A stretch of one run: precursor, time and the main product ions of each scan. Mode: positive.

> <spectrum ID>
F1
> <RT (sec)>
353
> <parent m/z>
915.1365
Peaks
133.0875 , 0.01 | 184.0721 , 0.01 | 309.2795 , 0.24 | 310.2799 , 0.07 | 547.4073 , 0.01 |
564.4406 , 0.01 | 806.5555 , 0.02 | 806.5732 , 0.01 | 856.5796 , 0.06 | 857.5955 , 0.01 |
906.1041 , 0.01 | 906.6271 , 0.11 | 911.7815 , 0.01 | 915.1393 , 1.00

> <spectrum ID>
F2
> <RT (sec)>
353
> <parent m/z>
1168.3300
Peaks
666.4823 , 0.04 | 725.5521 , 0.30 | 726.5475 , 0.13 | 790.5240 , 0.05 | 802.5250 , 0.03 |
802.5506 , 0.02 | 804.5486 , 0.14 | 805.5508 , 0.05 | 806.5505 , 0.02 | 807.5677 , 0.03 |
828.5465 , 0.16 | 829.5314 , 0.04 | 829.5606 , 0.05 | 1168.3275 , 1.00

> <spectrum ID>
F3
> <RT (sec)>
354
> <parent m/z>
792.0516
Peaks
184.0729 , 0.47 | 369.3535 , 0.20 | 370.3516 , 0.16 | 405.3943 , 0.07 | 607.4706 , 0.10 |
608.4672 , 0.42 | 732.4568 , 0.19 | 778.5422 , 0.13 | 779.5387 , 0.21 | 780.5540 , 0.10 |
781.5471 , 0.07 | 782.5634 , 0.44 | 783.5718 , 1.00 | 784.5656 , 0.49

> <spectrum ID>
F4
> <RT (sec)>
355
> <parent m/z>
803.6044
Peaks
184.0730 , 0.35 | 219.1737 , 0.03 | 413.2650 , 0.49 | 619.4684 , 0.03 | 620.4690 , 0.22 |
743.4603 , 0.03 | 744.4625 , 0.23 | 744.5499 , 0.06 | 745.5535 , 1.00 | 778.5319 , 0.03 |
782.5656 , 0.15 | 783.5688 , 0.14

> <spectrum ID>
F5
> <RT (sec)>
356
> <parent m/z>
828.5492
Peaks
146.9813 , 0.01 | 184.0728 , 0.01 | 623.5011 , 0.01 | 645.4815 , 0.14 | 769.4744 , 0.15 |
770.5555 , 0.02 | 828.5461 , 1.00

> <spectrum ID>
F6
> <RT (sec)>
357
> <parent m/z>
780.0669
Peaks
146.9808 , 0.05 | 184.0726 , 1.00 | 309.2819 , 0.04 | 574.5000 , 0.04 | 596.4735 , 0.21 |
719.4571 , 0.04 | 720.4551 , 0.17 | 721.4736 , 0.10 | 751.5657 , 0.06 | 752.5880 , 0.04 |
767.5287 , 0.03 | 768.5500 , 0.06 | 778.0471 , 0.04 | 778.5295 , 0.05

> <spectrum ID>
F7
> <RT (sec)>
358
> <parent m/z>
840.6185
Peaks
184.0733 , 0.19 | 657.4832 , 0.06 | 781.4737 , 0.06 | 782.5671 , 1.00

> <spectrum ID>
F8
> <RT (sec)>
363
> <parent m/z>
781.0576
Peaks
184.0728 , 1.00 | 478.3416 , 0.04 | 597.4798 , 0.05 | 645.4781 , 0.06 | 695.4517 , 0.05 |
722.4751 , 0.05 | 732.5509 , 0.31 | 733.5549 , 0.17 | 733.5839 , 0.05 | 754.5307 , 0.33 |
755.5313 , 0.19 | 769.4774 , 0.05 | 770.4880 , 0.06 | 781.0509 , 0.94

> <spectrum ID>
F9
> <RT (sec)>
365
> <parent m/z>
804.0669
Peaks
184.0731 , 0.45 | 185.0726 , 0.04 | 782.5648 , 0.60 | 783.5685 , 1.00 | 784.5756 , 0.54

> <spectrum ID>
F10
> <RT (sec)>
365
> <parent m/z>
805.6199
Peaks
184.0733 , 0.27 | 621.4764 , 0.01 | 622.4875 , 0.04 | 645.4741 , 0.01 | 746.4816 , 0.06 |
782.5640 , 0.05 | 805.6131 , 1.00

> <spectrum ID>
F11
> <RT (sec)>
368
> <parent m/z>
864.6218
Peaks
184.0734 , 0.10 | 806.5657 , 1.00 | 864.6176 , 0.20

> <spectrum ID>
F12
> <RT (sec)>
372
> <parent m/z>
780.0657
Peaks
184.0726 , 0.34 | 185.0746 , 0.04 | 597.4828 , 0.05 | 721.4775 , 0.07 | 758.5680 , 0.57 |
759.5691 , 1.00 | 760.5735 , 0.49

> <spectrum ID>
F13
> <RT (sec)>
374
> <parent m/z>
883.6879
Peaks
184.0725 , 0.11 | 606.5505 , 0.07 | 782.5645 , 1.00 | 783.5717 , 0.09 | 784.5801 , 0.03

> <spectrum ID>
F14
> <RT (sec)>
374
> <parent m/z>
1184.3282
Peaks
184.0736 , 0.06 | 758.5532 , 0.12 | 759.5549 , 0.05 | 780.5374 , 0.11 | 780.5706 , 0.13 |
781.5742 , 0.06 | 782.5638 , 0.52 | 783.5748 , 0.05 | 804.5497 , 1.00 | 805.5458 , 0.06 |
805.5720 , 0.06 | 806.5542 , 0.09 | 828.5464 , 0.22 | 1184.3369 , 0.70

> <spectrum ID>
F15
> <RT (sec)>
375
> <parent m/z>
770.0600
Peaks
184.0732 , 0.06 | 579.5309 , 0.12 | 580.5360 , 1.00 | 581.5412 , 0.05 | 721.4736 , 0.03 |
752.5502 , 0.06 | 758.5656 , 0.19 | 759.5704 , 0.17 | 770.0560 , 0.05

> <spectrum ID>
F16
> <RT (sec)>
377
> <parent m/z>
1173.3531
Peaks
184.0729 , 0.13 | 721.4708 , 0.07 | 758.5646 , 0.69 | 759.5679 , 0.15 | 780.5488 , 1.00 |
781.5531 , 0.17 | 782.5647 , 0.40 | 783.5665 , 0.14 | 804.5499 , 0.14 | 805.5499 , 0.16 |
806.5665 , 0.18 | 808.5823 , 0.32 | 830.5621 , 0.53 | 1173.3379 , 0.97

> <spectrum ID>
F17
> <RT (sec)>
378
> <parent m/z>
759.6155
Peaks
86.0983 , 0.04 | 125.0002 , 0.10 | 184.0726 , 1.00 | 184.9615 , 0.05 | 185.0750 , 0.39 |
497.3421 , 0.04 | 757.1486 , 0.17

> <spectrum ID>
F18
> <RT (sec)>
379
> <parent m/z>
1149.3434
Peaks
184.0723 , 0.11 | 758.5656 , 1.00 | 759.5690 , 0.24 | 760.5685 , 0.08 | 780.5480 , 0.39 |
781.5532 , 0.40 | 782.5629 , 0.44 | 1149.3347 , 0.65

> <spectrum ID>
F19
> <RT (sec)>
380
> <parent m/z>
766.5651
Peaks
184.0728 , 0.13 | 579.5290 , 0.03 | 580.5336 , 0.03 | 581.5393 , 0.15 | 625.5163 , 0.50 |
758.5682 , 0.02 | 766.5596 , 1.00

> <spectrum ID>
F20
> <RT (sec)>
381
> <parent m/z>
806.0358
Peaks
184.0730 , 1.00 | 185.0761 , 0.06 | 622.4827 , 0.08 | 623.5009 , 0.09 | 647.4946 , 0.03 |
648.4980 , 0.04 | 746.4751 , 0.08 | 747.4886 , 0.12 | 780.5493 , 0.14 | 781.5469 , 0.13 |
783.5650 , 0.04 | 784.5775 , 0.50 | 785.5819 , 0.71 | 786.5880 , 0.36

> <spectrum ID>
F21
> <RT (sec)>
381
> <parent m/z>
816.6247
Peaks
184.0732 , 0.15 | 758.5652 , 1.00 | 808.5806 , 0.03

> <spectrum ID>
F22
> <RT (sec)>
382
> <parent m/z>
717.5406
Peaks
184.0730 , 0.63 | 575.5000 , 0.09 | 576.5051 , 1.00

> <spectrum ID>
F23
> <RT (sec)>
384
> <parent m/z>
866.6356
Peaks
184.0729 , 0.10 | 808.5841 , 1.00 | 866.6362 , 0.24

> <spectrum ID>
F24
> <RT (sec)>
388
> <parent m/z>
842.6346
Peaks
184.0736 , 0.11 | 659.4993 , 0.06 | 783.4924 , 0.07 | 784.5828 , 1.00

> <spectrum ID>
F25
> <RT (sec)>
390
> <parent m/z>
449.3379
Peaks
59.0637 , 0.66 | 350.3443 , 0.04 | 432.3868 , 0.04 | 449.3401 , 1.00

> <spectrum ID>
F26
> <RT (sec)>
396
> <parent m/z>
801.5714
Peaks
184.0723 , 0.76 | 185.0780 , 0.11 | 219.1735 , 0.39 | 618.5122 , 0.11 | 622.4974 , 0.11 |
635.4890 , 0.16 | 742.4650 , 0.10 | 743.5809 , 1.00 | 772.5693 , 0.13 | 772.5989 , 0.19 |
784.5446 , 0.19 | 784.5878 , 0.49 | 794.5651 , 0.37 | 796.5884 , 0.72

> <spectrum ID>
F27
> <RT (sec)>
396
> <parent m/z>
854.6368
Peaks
184.0725 , 0.11 | 796.5828 , 1.00 | 854.6326 , 0.36

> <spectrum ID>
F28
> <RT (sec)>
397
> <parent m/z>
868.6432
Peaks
184.0729 , 0.11 | 810.5953 , 1.00 | 868.6486 , 0.29

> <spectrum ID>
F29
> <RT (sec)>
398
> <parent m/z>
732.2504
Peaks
184.0733 , 1.00 | 185.0761 , 0.11

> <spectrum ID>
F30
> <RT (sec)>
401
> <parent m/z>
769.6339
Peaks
184.0736 , 1.00 | 185.0763 , 0.17 | 760.5829 , 0.65 | 761.5872 , 0.61

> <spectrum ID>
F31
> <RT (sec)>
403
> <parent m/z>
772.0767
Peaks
184.0728 , 0.54 | 504.3380 , 0.04 | 505.3495 , 0.03 | 577.5213 , 0.04 | 578.5139 , 0.05 |
599.5004 , 0.07 | 600.4999 , 0.08 | 723.4886 , 0.14 | 724.4944 , 0.09 | 760.5823 , 1.00 |
761.5837 , 1.00 | 772.0712 , 0.29

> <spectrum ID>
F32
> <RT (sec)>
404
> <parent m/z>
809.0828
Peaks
184.0734 , 0.85 | 599.5018 , 0.06 | 600.5045 , 0.04 | 673.5192 , 0.13 | 674.5146 , 0.12 |
723.4928 , 0.10 | 724.4933 , 0.10 | 760.5775 , 1.00 | 761.5856 , 0.72 | 782.5637 , 0.86 |
783.5657 , 0.66 | 797.5064 , 0.15 | 798.5053 , 0.11 | 809.0766 , 0.46

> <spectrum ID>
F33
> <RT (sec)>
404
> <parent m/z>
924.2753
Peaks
281.0491 , 0.07 | 341.0174 , 0.04 | 355.0706 , 0.22 | 371.0992 , 0.19 | 429.0883 , 0.17 |
445.1183 , 0.15 | 519.1459 , 0.03 | 836.5826 , 0.11 | 836.5984 , 0.03 | 836.6266 , 0.06 |
837.5945 , 0.05 | 837.6083 , 0.04 | 889.2179 , 0.14 | 924.2658 , 1.00

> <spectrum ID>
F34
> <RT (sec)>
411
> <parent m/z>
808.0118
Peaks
184.0729 , 0.36 | 185.0766 , 0.04 | 786.5952 , 0.64 | 787.5989 , 1.00 | 788.6017 , 0.43

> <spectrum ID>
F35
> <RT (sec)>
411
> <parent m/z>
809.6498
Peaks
184.0731 , 0.27 | 625.5118 , 0.01 | 626.5164 , 0.04 | 749.5108 , 0.01 | 750.5076 , 0.05 |
773.5043 , 0.01 | 786.5984 , 0.08 | 791.6404 , 0.01 | 809.6381 , 1.00

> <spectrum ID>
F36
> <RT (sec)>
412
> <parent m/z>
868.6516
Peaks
184.0735 , 0.11 | 810.5967 , 1.00 | 868.6490 , 0.24

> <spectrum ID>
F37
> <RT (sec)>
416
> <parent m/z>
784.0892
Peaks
125.0023 , 0.04 | 184.0735 , 1.00 | 185.0760 , 0.09 | 782.5565 , 0.09

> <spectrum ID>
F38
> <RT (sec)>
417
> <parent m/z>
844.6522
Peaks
184.0736 , 0.10 | 786.5978 , 1.00 | 844.6502 , 0.23

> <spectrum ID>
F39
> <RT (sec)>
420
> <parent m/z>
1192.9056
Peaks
184.0756 , 0.13 | 259.1690 , 0.16 | 309.2797 , 0.13 | 761.5789 , 0.14 | 786.6003 , 1.00 |
787.6014 , 0.74 | 788.6035 , 0.42 | 808.5754 , 0.39 | 808.6083 , 0.12 | 809.5781 , 0.16 |
810.5842 , 0.37 | 811.6003 , 0.32 | 812.6119 , 0.25 | 832.5771 , 0.16

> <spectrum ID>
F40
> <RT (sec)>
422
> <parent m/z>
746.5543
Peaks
184.0735 , 1.00 | 603.5334 , 0.05 | 604.5388 , 0.08 | 605.5403 , 0.50

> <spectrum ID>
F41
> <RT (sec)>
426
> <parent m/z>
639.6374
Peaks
88.1134 , 0.53 | 264.2685 , 0.07 | 516.5091 , 0.02 | 534.5221 , 0.20 | 552.5304 , 0.09 |
639.6370 , 1.00

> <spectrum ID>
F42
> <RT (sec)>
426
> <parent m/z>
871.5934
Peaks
184.0728 , 0.09 | 688.5331 , 0.04 | 812.5215 , 0.06 | 812.6125 , 0.08 | 813.6170 , 1.00 |
871.5941 , 0.50

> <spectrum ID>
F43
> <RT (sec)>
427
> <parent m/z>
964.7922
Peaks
413.2654 , 0.17 | 574.5156 , 1.00 | 964.7927 , 0.55

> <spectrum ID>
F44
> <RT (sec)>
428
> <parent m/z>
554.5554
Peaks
253.2724 , 0.03 | 264.2686 , 0.23 | 265.2717 , 0.36 | 266.2755 , 0.21 | 283.2826 , 0.05 |
284.2850 , 0.03 | 506.5164 , 0.03 | 518.5203 , 0.11 | 534.5231 , 0.03 | 536.5308 , 1.00

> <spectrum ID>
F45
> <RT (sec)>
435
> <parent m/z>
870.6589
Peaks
184.0722 , 0.10 | 812.6130 , 1.00 | 870.6599 , 0.35

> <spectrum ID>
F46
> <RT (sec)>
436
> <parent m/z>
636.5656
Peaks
263.2331 , 0.03 | 337.2726 , 0.35 | 338.2770 , 0.71 | 339.2808 , 0.45 | 340.2912 , 0.05 |
341.2976 , 0.05 | 601.5076 , 0.89 | 619.5187 , 1.00

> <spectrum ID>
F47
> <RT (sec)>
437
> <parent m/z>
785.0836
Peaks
146.9819 , 0.13 | 184.0727 , 1.00 | 455.2606 , 0.06 | 579.5311 , 0.36 | 580.5397 , 0.05 |
601.5112 , 0.43 | 602.5176 , 0.12 | 725.5093 , 0.60 | 726.5134 , 0.18 | 748.5543 , 0.04 |
762.5903 , 0.19 | 762.6283 , 0.06 | 767.6282 , 0.05 | 785.0786 , 0.70

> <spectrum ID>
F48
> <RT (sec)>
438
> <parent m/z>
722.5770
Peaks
579.5321 , 0.11 | 580.5364 , 0.15 | 581.5397 , 1.00

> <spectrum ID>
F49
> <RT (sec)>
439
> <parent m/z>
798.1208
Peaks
184.0726 , 0.55 | 185.0773 , 0.06 | 627.5209 , 0.07 | 656.5654 , 0.09 | 725.5101 , 0.07 |
751.5225 , 0.12 | 752.5292 , 0.08 | 762.5986 , 0.22 | 784.5732 , 1.00 | 785.5858 , 0.49 |
785.6522 , 0.08 | 788.6150 , 0.26 | 789.6168 , 0.15 | 790.6182 , 0.07

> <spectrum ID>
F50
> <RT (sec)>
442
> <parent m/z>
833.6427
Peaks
184.0734 , 0.01 | 650.5811 , 0.12 | 774.5732 , 0.19 | 833.6442 , 1.00

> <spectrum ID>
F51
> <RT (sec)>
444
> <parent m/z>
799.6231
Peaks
184.0732 , 1.00 | 391.2845 , 0.05 | 392.2895 , 0.04 | 627.5297 , 0.04 | 751.5248 , 0.07 |
781.6619 , 0.04 | 788.6164 , 0.58

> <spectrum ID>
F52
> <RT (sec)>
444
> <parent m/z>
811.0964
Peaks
146.9821 , 0.11 | 184.0733 , 1.00 | 605.5500 , 0.21 | 606.5466 , 0.04 | 627.5289 , 0.62 |
628.5359 , 0.14 | 751.5223 , 0.87 | 752.5303 , 0.20 | 788.6145 , 0.17 | 789.6219 , 0.04 |
811.0969 , 0.45

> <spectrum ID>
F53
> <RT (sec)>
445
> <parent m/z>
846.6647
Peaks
184.0728 , 0.10 | 788.6128 , 1.00 | 846.6634 , 0.24

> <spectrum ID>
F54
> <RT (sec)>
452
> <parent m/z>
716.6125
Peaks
100.1132 , 0.18 | 102.1315 , 0.02 | 184.0719 , 0.02 | 343.1969 , 0.02 | 356.9709 , 0.02 |
385.0101 , 0.02 | 392.2951 , 0.04 | 609.2587 , 0.07 | 615.4965 , 0.05 | 631.4770 , 0.02 |
656.4647 , 0.04 | 681.5057 , 0.02 | 698.5436 , 0.01 | 716.6157 , 1.00

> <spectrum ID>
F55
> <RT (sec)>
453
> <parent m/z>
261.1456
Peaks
88.1123 , 0.09 | 98.9762 , 1.00 | 99.9794 , 0.48 | 123.0792 , 0.05 | 141.0071 , 0.14 |
141.0424 , 0.56 | 158.9996 , 0.18 | 159.0306 , 0.24 | 160.0365 , 0.52 | 200.0632 , 0.27 |
201.0247 , 0.14 | 201.0595 , 0.47 | 201.1437 , 0.41 | 220.0557 , 0.29

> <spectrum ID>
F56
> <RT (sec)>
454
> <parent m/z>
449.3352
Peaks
59.0632 , 0.65 | 350.3394 , 0.03 | 410.3059 , 0.03 | 419.3118 , 0.13 | 449.3373 , 1.00

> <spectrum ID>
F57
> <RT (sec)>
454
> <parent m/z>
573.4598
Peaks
59.0642 , 0.17 | 299.2605 , 0.12 | 300.2625 , 0.15 | 313.2731 , 0.14 | 314.2784 , 0.07 |
356.2845 , 0.03 | 538.4891 , 0.57 | 556.5181 , 0.03 | 573.4644 , 1.00

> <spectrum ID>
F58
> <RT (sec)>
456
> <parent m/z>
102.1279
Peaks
58.0680 , 0.03 | 60.0478 , 0.41 | 60.0844 , 0.37 | 74.0985 , 0.02 | 102.1294 , 1.00

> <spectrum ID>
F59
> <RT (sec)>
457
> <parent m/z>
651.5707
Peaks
59.0641 , 0.16 | 88.1126 , 0.03 | 261.1133 , 0.03 | 261.1222 , 0.01 | 264.2704 , 0.01 |
413.2737 , 0.04 | 459.3078 , 0.02 | 505.3533 , 0.02 | 534.5345 , 0.02 | 552.5499 , 0.02 |
563.4003 , 0.04 | 564.4005 , 0.04 | 564.4225 , 0.01 | 651.5617 , 1.00

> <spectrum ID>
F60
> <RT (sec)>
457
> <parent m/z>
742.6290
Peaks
100.1138 , 0.16 | 352.3601 , 0.04 | 469.3571 , 0.03 | 579.5379 , 0.10 | 601.5132 , 0.17 |
627.5317 , 0.03 | 683.4792 , 0.09 | 689.4920 , 0.04 | 699.4710 , 0.10 | 707.4979 , 0.07 |
707.5859 , 0.03 | 740.1551 , 0.02 | 740.2069 , 0.03 | 742.6202 , 1.00

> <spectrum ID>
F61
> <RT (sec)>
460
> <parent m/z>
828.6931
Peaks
184.0739 , 0.46 | 645.4821 , 0.18 | 648.6235 , 0.42 | 652.5988 , 0.08 | 666.6397 , 1.00 |
687.5662 , 0.07 | 768.5184 , 0.15 | 769.4800 , 0.24 | 785.5403 , 0.06 | 810.6838 , 0.06 |
813.6638 , 0.07 | 819.6942 , 0.08 | 820.6796 , 0.07 | 821.6481 , 0.24

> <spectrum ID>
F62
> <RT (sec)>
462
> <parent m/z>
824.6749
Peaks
184.0733 , 1.00 | 652.5972 , 0.12 | 765.5274 , 0.04 | 776.5927 , 0.26 | 813.6819 , 0.83

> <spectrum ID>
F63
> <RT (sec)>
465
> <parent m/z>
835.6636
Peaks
184.0720 , 0.01 | 652.5970 , 0.11 | 776.5892 , 0.21 | 835.6605 , 1.00

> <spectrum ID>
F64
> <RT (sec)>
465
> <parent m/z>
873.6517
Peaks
184.0723 , 0.18 | 185.0761 , 0.03 | 786.5997 , 0.17 | 814.6750 , 0.14 | 815.6359 , 0.18 |
815.6889 , 1.00 | 835.6627 , 0.06 | 843.6450 , 0.05 | 873.6613 , 0.40

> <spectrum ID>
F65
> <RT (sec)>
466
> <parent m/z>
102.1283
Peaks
58.0686 , 0.04 | 60.0481 , 0.46 | 60.0845 , 0.41 | 74.0985 , 0.03 | 102.1295 , 1.00

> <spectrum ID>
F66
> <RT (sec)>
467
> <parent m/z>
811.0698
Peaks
125.0000 , 0.05 | 184.0726 , 1.00 | 264.2685 , 0.11 | 605.5612 , 0.04 | 612.6053 , 0.09 |
626.5847 , 0.08 | 627.5175 , 0.05 | 627.5832 , 0.58 | 630.6151 , 0.18 | 750.5704 , 0.11 |
751.5760 , 0.99 | 786.6063 , 0.08 | 792.6680 , 0.40 | 808.5840 , 0.05

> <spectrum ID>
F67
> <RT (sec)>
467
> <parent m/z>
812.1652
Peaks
184.0724 , 1.00 | 626.5891 , 0.13 | 652.5966 , 0.12 | 750.5742 , 0.12 | 752.5794 , 0.20 |
753.5357 , 0.14 | 776.5883 , 0.19 | 777.5950 , 0.15 | 787.6695 , 0.46 | 788.6681 , 0.57 |
793.6671 , 0.22 | 809.6516 , 0.75 | 810.6483 , 0.65 | 812.1554 , 0.82

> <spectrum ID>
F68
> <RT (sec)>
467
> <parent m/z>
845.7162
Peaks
184.0731 , 0.18 | 758.5693 , 0.06 | 786.5442 , 0.04 | 787.5939 , 0.13 | 787.6649 , 1.00 |
845.7080 , 0.26

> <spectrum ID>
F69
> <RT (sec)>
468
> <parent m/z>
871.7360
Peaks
184.0728 , 0.15 | 812.5618 , 0.03 | 813.6821 , 1.00 | 871.7341 , 0.17

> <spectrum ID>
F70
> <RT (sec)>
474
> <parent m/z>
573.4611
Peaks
59.0628 , 0.17 | 384.3208 , 0.01 | 391.2093 , 0.01 | 412.3440 , 0.02 | 426.3103 , 0.01 |
538.4587 , 0.02 | 556.3947 , 0.01 | 573.4666 , 1.00

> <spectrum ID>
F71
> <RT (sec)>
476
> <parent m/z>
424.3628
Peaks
88.1147 , 0.08 | 89.0607 , 0.15 | 100.1116 , 0.03 | 133.0852 , 0.16 | 149.0256 , 0.03 |
177.1149 , 0.08 | 195.1189 , 0.05 | 239.1494 , 0.86 | 251.1518 , 0.03 | 325.2925 , 0.04 |
343.2042 , 0.07 | 370.2056 , 0.05 | 407.3338 , 0.39 | 424.3607 , 1.00

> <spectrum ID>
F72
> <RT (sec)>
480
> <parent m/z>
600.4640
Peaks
89.0615 , 0.03 | 133.0866 , 0.06 | 177.1120 , 0.04 | 313.2740 , 0.06 | 327.2863 , 0.05 |
341.2973 , 0.01 | 371.2213 , 0.01 | 383.3169 , 0.08 | 411.3417 , 0.02 | 415.2528 , 0.24 |
439.3731 , 0.07 | 565.5185 , 0.16 | 583.4393 , 0.02 | 600.4642 , 1.00

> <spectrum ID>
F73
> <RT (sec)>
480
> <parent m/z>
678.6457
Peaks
59.0622 , 0.07 | 88.1111 , 0.02 | 184.0703 , 0.02 | 288.1476 , 0.02 | 294.2738 , 0.02 |
413.2877 , 0.02 | 580.5328 , 0.16 | 602.5912 , 0.05 | 660.6016 , 0.02 | 660.6368 , 0.06 |
661.4380 , 0.01 | 678.6509 , 1.00

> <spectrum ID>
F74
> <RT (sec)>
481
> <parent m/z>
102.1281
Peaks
58.0675 , 0.05 | 60.0478 , 0.46 | 60.0843 , 0.39 | 74.0978 , 0.03 | 102.1294 , 1.00

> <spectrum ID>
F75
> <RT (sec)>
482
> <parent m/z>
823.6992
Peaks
640.5988 , 0.50 | 764.5901 , 1.00 | 821.0370 , 0.03

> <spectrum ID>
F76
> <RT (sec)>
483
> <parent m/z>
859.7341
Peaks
184.0727 , 0.15 | 801.6801 , 1.00 | 859.7300 , 0.23

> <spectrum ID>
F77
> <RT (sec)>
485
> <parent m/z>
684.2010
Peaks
147.0647 , 0.01 | 207.0315 , 0.03 | 221.0832 , 0.05 | 266.9973 , 0.02 | 281.0511 , 0.03 |
295.0990 , 0.01 | 324.9862 , 0.01 | 341.0173 , 0.17 | 355.0688 , 0.11 | 400.9829 , 0.02 |
429.0870 , 0.25 | 445.1156 , 0.01 | 489.0539 , 0.01 | 684.1992 , 1.00

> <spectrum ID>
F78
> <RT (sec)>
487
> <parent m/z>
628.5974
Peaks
262.2516 , 0.12 | 264.2666 , 0.14 | 280.2617 , 0.02 | 328.2951 , 0.04 | 339.2828 , 0.02 |
341.2974 , 0.02 | 383.3119 , 0.04 | 411.3460 , 0.06 | 439.3783 , 0.03 | 467.3998 , 0.02 |
593.5374 , 0.08 | 610.5947 , 0.04 | 626.5707 , 0.02 | 628.5980 , 1.00

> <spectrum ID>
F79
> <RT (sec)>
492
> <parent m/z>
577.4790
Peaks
149.0912 , 0.01 | 163.1115 , 0.02 | 191.1037 , 0.07 | 231.1775 , 0.01 | 233.1949 , 0.01 |
413.2575 , 0.01 | 413.2725 , 0.05 | 461.3873 , 0.03 | 461.4068 , 0.06 | 493.4075 , 0.01 |
517.4279 , 0.02 | 517.4641 , 0.27 | 560.2390 , 0.06 | 577.4802 , 1.00

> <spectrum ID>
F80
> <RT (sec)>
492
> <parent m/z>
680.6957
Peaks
88.1121 , 0.06 | 439.2022 , 0.04 | 495.2666 , 0.14 | 551.3265 , 0.15 | 593.5839 , 0.03 |
607.3917 , 0.28 | 663.4528 , 1.00 | 680.6985 , 0.38

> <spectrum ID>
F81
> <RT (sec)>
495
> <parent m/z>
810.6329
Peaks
184.0730 , 0.36 | 669.6157 , 1.00

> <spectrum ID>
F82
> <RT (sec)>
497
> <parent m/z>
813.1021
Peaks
184.0740 , 0.04 | 264.2684 , 0.36 | 282.2811 , 0.03 | 614.6224 , 0.15 | 616.6370 , 0.04 |
632.6320 , 0.48 | 650.6407 , 0.06 | 794.6844 , 1.00 | 795.6924 , 0.05

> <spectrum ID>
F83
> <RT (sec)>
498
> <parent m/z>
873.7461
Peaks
184.0732 , 0.17 | 815.6981 , 1.00 | 873.7508 , 0.21

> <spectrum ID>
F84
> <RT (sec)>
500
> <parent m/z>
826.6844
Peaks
184.0730 , 0.29 | 654.6149 , 0.14 | 767.5801 , 0.04 | 778.6079 , 0.27 | 808.7037 , 0.04 |
815.6985 , 1.00

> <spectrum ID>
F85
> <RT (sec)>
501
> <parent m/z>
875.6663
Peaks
184.0735 , 0.06 | 654.6118 , 0.01 | 713.6771 , 0.02 | 778.6046 , 0.04 | 788.6083 , 0.09 |
815.5953 , 0.01 | 816.1244 , 0.02 | 816.5912 , 0.06 | 816.6854 , 0.01 | 816.7093 , 0.03 |
817.7027 , 0.34 | 837.6788 , 0.10 | 845.6601 , 0.07 | 875.6659 , 1.00

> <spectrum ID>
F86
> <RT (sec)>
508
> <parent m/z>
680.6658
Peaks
59.0627 , 0.09 | 383.3089 , 0.02 | 439.2077 , 0.03 | 495.2632 , 0.09 | 551.3296 , 0.10 |
604.5975 , 0.04 | 607.3887 , 0.18 | 663.4526 , 0.57 | 680.6602 , 1.00

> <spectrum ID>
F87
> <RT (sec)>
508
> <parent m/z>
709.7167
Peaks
59.0626 , 0.01 | 88.1130 , 0.24 | 264.2651 , 0.02 | 586.5690 , 0.01 | 604.5955 , 0.12 |
608.3971 , 0.01 | 622.6110 , 0.03 | 632.6407 , 0.02 | 664.4525 , 0.01 | 692.4501 , 0.01 |
692.4873 , 0.02 | 709.7143 , 1.00

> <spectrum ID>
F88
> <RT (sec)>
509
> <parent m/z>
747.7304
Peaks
262.2518 , 0.03 | 264.2682 , 0.14 | 369.3484 , 0.04 | 370.3511 , 0.03 | 612.6089 , 0.06 |
630.6135 , 1.00 | 648.6217 , 0.28 | 747.7289 , 0.26

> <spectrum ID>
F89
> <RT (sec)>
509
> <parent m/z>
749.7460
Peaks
102.1289 , 0.31 | 264.2684 , 0.07 | 265.2723 , 0.03 | 369.3397 , 0.05 | 430.3247 , 0.10 |
608.5928 , 0.10 | 614.6177 , 0.08 | 630.6150 , 0.17 | 631.6216 , 0.15 | 632.6249 , 0.34 |
648.6059 , 0.06 | 650.6187 , 0.05 | 650.6458 , 0.10 | 749.7453 , 1.00

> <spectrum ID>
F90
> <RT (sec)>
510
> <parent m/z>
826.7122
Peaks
184.0727 , 0.04 | 264.2682 , 0.17 | 628.6384 , 0.12 | 646.6482 , 0.45 | 664.6605 , 0.06 |
808.7007 , 1.00 | 826.7049 , 0.90

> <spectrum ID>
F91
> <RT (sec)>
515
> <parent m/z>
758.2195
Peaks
147.0645 , 0.02 | 184.0724 , 0.04 | 207.0317 , 0.01 | 221.0838 , 0.03 | 266.9987 , 0.01 |
281.0510 , 0.14 | 295.1021 , 0.01 | 326.9651 , 0.01 | 341.0168 , 0.06 | 355.0705 , 0.04 |
415.0347 , 0.05 | 429.0870 , 0.08 | 503.1070 , 0.11 | 758.2200 , 1.00

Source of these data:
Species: Rattus norvegicus
Treatment: untrained control
Method: RP LC-QTOF
Material: plasma
Strain: high capacity runner (HCR)
Time: 4 week of age
Sex: Male
Dataset: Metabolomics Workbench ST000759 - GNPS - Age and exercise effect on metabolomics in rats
